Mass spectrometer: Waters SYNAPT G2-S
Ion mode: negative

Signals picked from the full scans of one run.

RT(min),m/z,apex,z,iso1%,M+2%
7.42,503.336,1.6e3,-,-,-
7.42,379.173,1.6e3,-,-,-
7.42,487.305,1.5e3,-,-,-
7.42,571.323,1.3e3,-,-,-
7.42,731.359,9.2e2,-,-,-
7.42,378.918,7.9e2,-,-,-
7.42,468.242,4.7e2,-,-,-
7.42,515.267,3.8e2,-,-,-
7.42,327.134,3.7e2,-,-,-
7.42,288.619,3.5e2,-,-,-
7.44,533.309,3.2e3,1,41,-
7.44,535.324,1.1e3,-,-,-
7.44,652.401,8.1e2,-,-,-
7.46,304.119,2.9e3,-,-,-
7.46,491.261,2.0e3,-,-,-
7.46,365.232,1.6e3,-,-,-
7.46,476.247,1.4e3,-,-,-
7.46,394.168,7.1e2,-,-,-
7.46,297.117,6.2e2,-,-,-
7.46,433.219,4.9e2,-,-,-
7.46,559.250,4.8e2,-,-,-
7.46,102.957,3.9e2,-,-,-
7.47,501.320,2.1e3,-,-,-
7.47,635.266,1.7e3,1,42,-
7.47,675.336,1.6e3,1,38,18
7.47,703.252,1.5e3,-,-,-
7.47,372.185,1.0e3,-,-,-
7.47,569.307,8.7e2,-,-,-
7.47,549.304,8.7e2,-,-,-
7.47,539.321,8.0e2,-,-,-
7.47,540.327,6.0e2,-,-,-
7.47,515.271,3.4e2,-,-,-
7.49,663.371,2.4e3,1,38,-
7.49,729.342,2.4e3,-,-,-
7.49,554.313,1.9e3,1,31,-
7.49,485.326,1.4e3,-,-,-
7.49,271.155,1.4e3,-,-,-
7.49,534.296,4.2e2,-,-,-
7.51,599.286,2.1e3,1,30,-
7.51,269.130,2.0e3,-,-,-
7.51,473.325,9.4e2,-,-,-
7.51,667.271,4.8e2,-,-,-
7.51,399.221,3.6e2,-,-,-
7.54,485.290,2.4e3,-,-,-
7.54,375.276,2.0e3,-,-,-
7.54,517.315,1.8e3,-,-,-
7.54,547.288,1.6e3,-,-,-
7.54,621.326,1.6e3,-,-,-
7.54,78.959,1.5e3,-,-,-
7.54,344.153,1.4e3,-,-,-
7.54,459.164,1.4e3,1,30,-
7.54,527.151,7.3e2,-,-,-
7.54,633.327,6.6e2,-,-,-
7.54,553.275,5.5e2,-,-,-
7.54,249.112,4.5e2,-,-,-
7.54,663.332,4.2e2,-,-,-
7.55,353.113,3.6e3,1,15,-
7.55,482.293,2.0e3,1,34,-
7.55,443.082,1.6e3,-,-,-
7.55,199.134,1.3e3,-,-,-
7.55,494.190,8.9e2,-,-,-
7.55,511.070,8.9e2,-,-,-
7.55,421.099,7.4e2,-,-,-
7.55,265.875,6.9e2,-,-,-
7.55,375.095,5.4e2,-,-,-
7.55,588.331,3.6e2,-,-,-
7.55,241.145,3.4e2,-,-,-
7.57,715.327,2.1e3,1,49,-
7.57,291.163,6.0e2,-,-,-
7.57,337.129,4.5e2,-,-,-
7.57,783.315,4.4e2,-,-,-
7.57,377.195,4.3e2,-,-,-
7.59,489.320,2.3e3,1,32,-
7.59,431.205,1.5e3,-,-,-
7.59,556.330,1.4e3,1,35,-
7.59,557.308,1.2e3,-,-,-
7.59,471.310,1.0e3,-,-,-
7.59,852.567,9.2e2,-,-,-
7.59,317.130,9.0e2,2,31,-
7.59,515.291,7.6e2,-,-,-
7.59,491.190,6.6e2,-,-,-
7.59,545.312,3.8e2,-,-,-
7.60,329.233,2.9e3,1,25,-
7.60,387.147,2.8e3,-,-,-
7.60,586.299,1.3e3,-,-,-
7.60,613.334,1.1e3,-,-,-
7.60,221.120,6.4e2,-,-,-
7.60,474.284,3.6e2,-,-,-
7.62,478.262,2.8e3,1,35,-
7.62,353.233,2.0e3,-,-,-
7.62,555.292,1.5e3,1,37,-
7.62,207.139,1.1e3,-,-,-
7.62,563.284,9.5e2,-,-,-
7.62,195.100,8.9e2,-,-,-
7.62,239.089,5.8e2,-,-,-
7.62,477.278,5.7e2,-,-,-
7.62,546.249,5.1e2,-,-,-
7.62,504.306,4.7e2,-,-,-
7.64,178.067,1.2e3,2,27,-
7.64,381.190,8.6e2,-,-,-
